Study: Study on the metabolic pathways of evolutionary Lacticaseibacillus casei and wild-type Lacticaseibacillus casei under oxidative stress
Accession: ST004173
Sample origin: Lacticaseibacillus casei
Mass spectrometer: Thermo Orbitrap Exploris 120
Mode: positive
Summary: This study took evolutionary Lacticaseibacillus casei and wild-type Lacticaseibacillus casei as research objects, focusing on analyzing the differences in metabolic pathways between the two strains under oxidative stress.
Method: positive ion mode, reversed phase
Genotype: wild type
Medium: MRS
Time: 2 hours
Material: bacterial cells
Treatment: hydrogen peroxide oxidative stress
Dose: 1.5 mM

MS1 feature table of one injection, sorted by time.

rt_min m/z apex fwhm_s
2.86 509.233 5.4e6 4
2.86 381.711 4.5e6 2
2.86 335.164 2.3e6 3
2.86 682.831 1.9e6 2
2.86 526.242 4.2e6 3
2.86 355.161 2.9e6 2
2.86 552.206 2.0e6 2
2.86 669.321 8.0e6 3
2.86 837.365 2.2e6 2
2.87 470.236 1.1e7 2
2.87 400.220 8.6e6 3
2.87 418.704 7.2e6 2
2.87 441.702 6.1e6 2
2.87 525.254 5.3e6 3
2.87 642.310 5.3e6 2
2.87 399.193 4.8e6 4
2.87 598.268 3.3e6 2
2.87 432.721 2.9e6 2
2.87 786.364 2.4e6 2
2.87 387.224 2.3e6 2
2.87 456.730 2.3e6 1
2.87 79.869 2.1e6 1
2.87 882.397 2.1e6 2
2.87 247.129 1.2e7 2
2.87 541.249 1.2e7 2
2.87 402.193 6.1e6 2
2.87 470.213 3.4e6 4
2.87 390.194 2.7e6 2
2.87 79.925 2.6e6 1
2.87 836.403 2.5e6 2
2.87 698.784 2.1e6 3
2.87 244.658 1.9e6 2
2.88 477.220 1.2e7 2
2.88 797.380 4.5e6 2
2.88 357.214 4.4e6 2
2.88 333.193 2.5e6 2
2.88 271.632 2.2e6 2
2.88 399.217 2.2e6 2
2.88 363.201 2.1e6 2
2.88 300.671 5.4e6 3
2.88 167.100 4.1e6 2
2.88 79.870 4.1e6 2
2.88 799.846 3.6e6 3
2.88 315.148 2.9e6 2
2.88 597.793 2.9e6 3
2.88 497.190 2.4e6 2
2.88 299.682 2.0e6 3
2.89 360.213 1.1e7 2
2.89 442.242 5.1e6 2
2.89 618.797 3.5e6 3
2.89 290.171 3.0e6 4
2.89 569.759 2.4e6 4
2.89 641.327 2.3e6 2
2.89 237.650 2.2e6 2
2.89 546.282 2.2e6 6
2.89 612.299 1.1e7 6
2.89 179.129 5.4e6 2
2.89 317.182 5.1e6 3
2.89 653.824 1.9e6 2
2.90 465.238 8.7e6 2
2.90 437.215 4.2e6 2
2.90 385.178 2.1e6 2
2.90 458.225 1.3e7 2
2.90 261.145 8.3e6 2
2.90 499.215 6.9e6 2
2.90 243.134 4.3e6 2
2.90 288.192 4.2e6 2
2.90 432.209 3.3e6 6
2.90 290.160 2.8e6 1
2.90 537.279 2.6e6 2
2.90 262.153 2.3e6 2
2.90 486.259 2.3e6 2
2.90 540.279 2.3e6 2
2.90 534.240 2.2e6 3
2.91 504.249 1.2e7 3
2.91 405.212 3.9e6 2
2.91 410.217 2.0e6 3
2.91 487.252 6.6e6 2
2.91 472.729 6.3e6 4
2.91 304.150 5.7e6 2
2.91 489.225 5.1e6 2
2.91 463.246 4.5e6 2
2.91 479.580 3.7e6 2
2.91 515.246 3.7e6 3
2.91 459.246 3.6e6 2
2.91 639.311 3.1e6 3
2.91 855.873 2.1e6 2
2.92 584.304 5.4e6 2
2.92 591.293 3.0e6 3
2.92 244.129 2.6e6 3
2.92 442.193 2.4e6 3
2.92 480.723 2.0e6 4
2.92 409.966 2.0e6 3
2.92 434.712 1.8e6 2
2.92 526.263 8.8e6 2
2.92 343.198 8.5e6 3
2.92 582.289 7.3e6 2
2.92 570.289 4.8e6 2
2.92 408.198 4.5e6 3
2.92 584.340 4.3e6 3
2.92 571.612 3.9e6 2
2.92 234.134 2.7e6 3
2.92 424.544 2.2e6 1
2.92 361.172 1.8e6 3
2.92 654.302 1.2e7 3
2.92 276.156 7.2e6 2
2.92 629.800 5.8e6 3
2.92 674.829 5.7e6 3
2.92 286.176 5.0e6 10
2.92 724.411 4.4e6 2
2.92 662.816 4.3e6 3
2.92 730.357 4.3e6 2
2.92 348.177 4.1e6 2
2.92 453.554 3.7e6 2
2.92 388.219 2.8e6 3
2.92 772.310 2.4e6 3
2.92 628.792 2.3e6 3
2.92 911.393 2.2e6 2
2.92 436.216 2.1e6 3
2.92 329.182 2.1e6 4
2.92 542.753 1.8e6 3
2.93 505.731 1.4e7 3
2.93 472.227 1.2e7 4
2.93 489.730 9.4e6 2
2.93 487.237 8.5e6 2
2.93 456.200 7.1e6 2
2.93 526.242 6.8e6 2
2.93 323.671 5.8e6 2
2.93 489.981 1.3e7 2
2.93 652.638 1.0e7 3
2.93 291.666 7.7e6 3
2.93 228.134 4.3e6 3
2.93 122.096 3.5e6 2
2.93 573.948 3.0e6 2
2.93 697.314 2.6e6 3
2.93 490.482 2.3e6 3
2.93 211.108 2.1e6 3
2.93 659.300 1.9e6 2
2.93 465.730 1.8e6 3
2.94 219.134 8.7e6 2
2.94 334.161 6.0e6 2
2.94 180.136 4.8e6 2
2.94 754.337 4.3e6 3
2.94 359.266 3.0e6 2
2.94 572.267 2.8e6 1
2.94 379.693 2.3e6 4
2.94 434.196 1.4e7 2
2.94 332.218 7.2e6 2
2.94 438.738 5.6e6 2
2.94 312.192 5.4e6 2
2.94 332.182 5.0e6 2
2.94 267.637 4.1e6 2
2.94 563.282 3.4e6 2
2.94 747.858 2.8e6 2
2.94 583.288 2.7e6 4
2.94 457.241 2.6e6 3
2.94 321.184 2.6e6 3
2.94 377.672 2.2e6 2
2.94 508.243 2.1e6 2
2.94 286.140 2.0e6 2
2.94 333.173 2.0e6 3
2.95 412.226 8.3e6 2
2.95 306.653 6.8e6 4
2.95 423.209 5.9e6 3
2.95 411.727 5.5e6 2
2.95 867.385 5.4e6 2
2.95 522.266 5.4e6 2
2.95 495.257 4.9e6 2
2.95 373.209 4.0e6 3
2.95 568.617 3.3e6 2
2.95 74.093 2.8e6 2
2.95 344.661 2.5e6 2
2.95 371.199 2.4e6 3
2.95 632.317 6.4e6 3
2.95 499.288 6.1e6 2
2.95 564.768 4.7e6 2
2.95 391.220 4.1e6 3
2.95 632.066 4.0e6 3
2.95 597.791 4.0e6 2
2.95 593.776 3.6e6 3
2.95 703.837 3.2e6 3
2.95 221.624 3.2e6 2
2.95 712.326 2.5e6 3
2.95 842.419 2.2e6 2
2.95 335.188 2.0e6 3
2.95 473.248 1.8e6 2
2.96 519.242 3.9e6 1
2.96 460.715 2.9e6 2
2.96 215.139 2.3e6 3
2.96 204.136 2.3e6 2
2.96 306.677 1.1e7 3
2.96 336.190 4.0e6 3
2.96 487.254 3.8e6 2
2.96 466.572 3.5e6 3
2.96 463.221 2.8e6 4
2.96 242.186 2.1e6 4
2.96 306.145 2.0e6 2
2.96 695.344 1.9e6 3
2.96 454.266 1.8e6 2
2.97 769.857 4.4e6 2
2.97 714.343 4.2e6 2
2.97 622.807 3.8e6 2
2.97 367.161 3.6e6 3
2.97 385.220 2.5e6 2
2.97 632.818 2.5e6 3
2.97 915.425 2.2e6 2
2.97 798.377 2.1e6 2
2.97 357.675 2.0e6 2
2.97 529.262 2.0e6 3
2.97 810.364 6.3e6 3
2.97 302.171 5.6e6 2
2.97 626.315 5.4e6 3
2.97 510.183 3.5e6 2
2.97 86.097 2.7e6 6
2.97 575.267 2.6e6 3
2.97 380.194 2.2e6 2
2.97 510.904 2.2e6 3
2.97 657.970 2.0e6 3
2.97 399.696 2.0e6 3
2.98 519.229 1.2e7 1
2.98 524.781 8.6e6 2
2.98 514.244 5.2e6 2
2.98 271.177 1.1e7 2
2.98 679.354 5.7e6 2
2.98 578.250 2.3e6 2
2.98 497.273 2.0e6 2
2.98 761.843 1.9e6 3
2.99 581.803 1.3e7 3
2.99 290.171 5.6e6 2
2.99 767.370 4.6e6 2
2.99 418.201 3.8e6 2
2.99 375.188 3.5e6 3
2.99 599.795 3.3e6 2
2.99 546.260 3.2e6 2
2.99 531.938 3.1e6 2
2.99 683.338 3.0e6 3
2.99 528.280 2.4e6 3
2.99 205.126 2.3e6 2
2.99 384.188 1.9e6 3
2.99 332.218 9.7e6 2
2.99 487.232 2.7e6 4
2.99 804.861 1.8e6 3
2.99 585.783 1.2e7 3
2.99 588.300 7.2e6 2
2.99 401.203 5.1e6 3
2.99 511.773 5.1e6 2
2.99 600.604 3.1e6 2
2.99 368.175 2.8e6 2
2.99 610.786 2.6e6 3
2.99 330.166 2.5e6 2
2.99 641.806 2.3e6 4
2.99 266.161 2.2e6 3
3.00 430.230 1.3e7 3
3.00 276.156 1.2e7 2
3.00 744.691 1.1e7 2
3.00 339.664 7.2e6 2
3.00 634.322 4.7e6 3
3.00 448.184 2.9e6 2
3.00 315.182 2.6e6 2
3.00 739.359 1.3e7 2
3.00 213.123 4.9e6 2
3.00 710.349 4.2e6 3
3.00 655.308 2.5e6 2
3.00 511.749 2.5e6 2
3.00 298.680 2.5e6 2
3.00 387.170 2.0e6 2
3.01 461.717 7.5e6 3
3.01 360.213 4.6e6 2
3.01 250.137 4.1e6 2
3.01 281.156 2.6e6 2
3.01 922.428 2.4e6 3
3.01 600.288 2.2e6 3
3.01 320.182 2.1e6 2
3.01 421.208 2.0e6 2
3.01 684.307 2.0e6 2
3.01 485.359 6.3e6 2
3.01 338.145 5.4e6 2
3.01 611.627 5.2e6 2
3.01 712.364 5.0e6 2
3.01 756.354 4.7e6 2
3.01 823.365 4.0e6 2
3.01 371.229 3.8e6 2
3.01 378.533 3.7e6 2
3.01 456.232 2.6e6 3
3.01 497.733 2.6e6 2
3.01 564.278 2.5e6 3
3.01 440.252 2.3e6 2
3.01 596.306 2.2e6 7
3.01 563.773 2.1e6 3
3.01 266.148 1.9e6 2
3.01 642.307 1.9e6 4
3.02 549.247 1.1e7 2
3.02 728.837 7.2e6 2
3.02 440.236 4.9e6 3
3.02 373.208 3.8e6 6
3.02 399.235 3.7e6 2
3.02 219.129 3.7e6 2
3.02 308.171 2.8e6 3
3.02 414.203 2.5e6 3
3.02 300.202 2.4e6 7
3.02 249.674 2.4e6 2
3.02 454.752 1.9e6 2
3.02 481.246 1.9e6 2
3.02 584.770 1.8e6 3
3.02 800.381 4.1e6 2
3.02 661.826 3.3e6 2
3.02 798.860 3.0e6 2
3.02 267.482 2.6e6 3
3.02 438.245 2.3e6 2
3.02 650.979 2.2e6 2
3.03 950.944 1.3e7 2
3.03 634.295 9.9e6 2
3.03 736.364 8.5e6 2
3.03 363.712 8.5e6 3
3.03 453.720 7.3e6 2
3.03 368.685 4.9e6 2
3.03 433.549 4.8e6 3
3.03 538.287 3.2e6 2
3.03 671.982 2.4e6 2
3.03 594.281 2.4e6 2
3.03 906.433 2.3e6 3
3.03 690.335 2.0e6 2
3.03 285.135 1.4e7 2
3.03 469.715 1.3e7 2
3.03 603.281 1.2e7 3
3.03 302.144 8.5e6 2
3.03 478.251 5.4e6 2
3.03 390.693 4.4e6 3
3.03 302.208 4.2e6 3
3.03 938.423 3.6e6 2
3.03 649.820 3.2e6 3
3.03 484.744 2.8e6 3
3.03 324.163 2.8e6 2
3.03 811.395 2.7e6 2
3.03 720.841 2.4e6 2
3.03 315.695 2.3e6 2
3.03 287.682 2.2e6 2
3.03 316.674 2.1e6 2
3.03 389.204 2.1e6 8
3.03 570.289 2.1e6 3
3.03 343.185 2.0e6 2
3.03 686.835 2.0e6 2
3.03 305.147 1.8e6 1
3.03 433.209 1.8e6 3
3.04 304.177 1.3e7 2
3.04 304.151 5.2e6 2
3.04 233.144 4.3e6 2
3.04 456.282 4.0e6 2
3.04 756.847 3.3e6 2
3.04 540.284 2.2e6 2
3.04 568.940 2.2e6 2
3.04 539.744 2.0e6 3
3.04 242.186 6.2e6 2
3.04 650.288 5.5e6 3
3.04 448.202 5.1e6 3
3.04 347.193 2.7e6 3
3.04 617.278 2.4e6 3
3.04 359.229 2.4e6 2
3.04 473.227 2.3e6 2
3.04 895.398 2.0e6 2
3.05 618.325 1.2e7 3
3.05 783.436 6.4e6 2
3.05 222.626 6.3e6 3
3.05 424.172 4.0e6 2
3.05 669.321 3.8e6 3
3.05 420.733 3.7e6 3
3.05 508.257 3.3e6 2
3.05 277.118 3.1e6 2
3.05 205.097 2.5e6 3
3.05 478.753 2.4e6 2
3.05 317.682 7.3e6 2
3.05 618.779 7.0e6 3
3.05 911.389 6.7e6 2
3.05 753.845 5.8e6 2
3.05 435.228 4.2e6 2
3.05 631.319 3.6e6 2
3.05 439.225 3.4e6 2
3.05 759.369 3.1e6 2
3.05 116.071 2.8e6 5
3.05 506.247 2.0e6 1
3.05 204.136 1.9e6 1
3.06 338.177 7.2e6 3
3.06 655.323 4.2e6 2
3.06 853.454 3.1e6 2
3.06 300.179 2.6e6 2
3.06 723.855 2.3e6 3
3.06 505.233 2.2e6 2
3.06 466.733 6.1e6 2
3.06 215.139 5.0e6 2
3.06 587.284 4.0e6 4
3.06 378.704 4.0e6 2
3.06 584.784 3.9e6 2
3.06 387.224 3.4e6 3
3.06 656.324 2.7e6 3
3.06 528.260 2.3e6 3
3.06 511.233 2.3e6 2
3.06 192.138 2.3e6 12
3.06 703.850 1.9e6 2
3.06 383.720 9.9e6 2
3.06 633.316 6.2e6 2
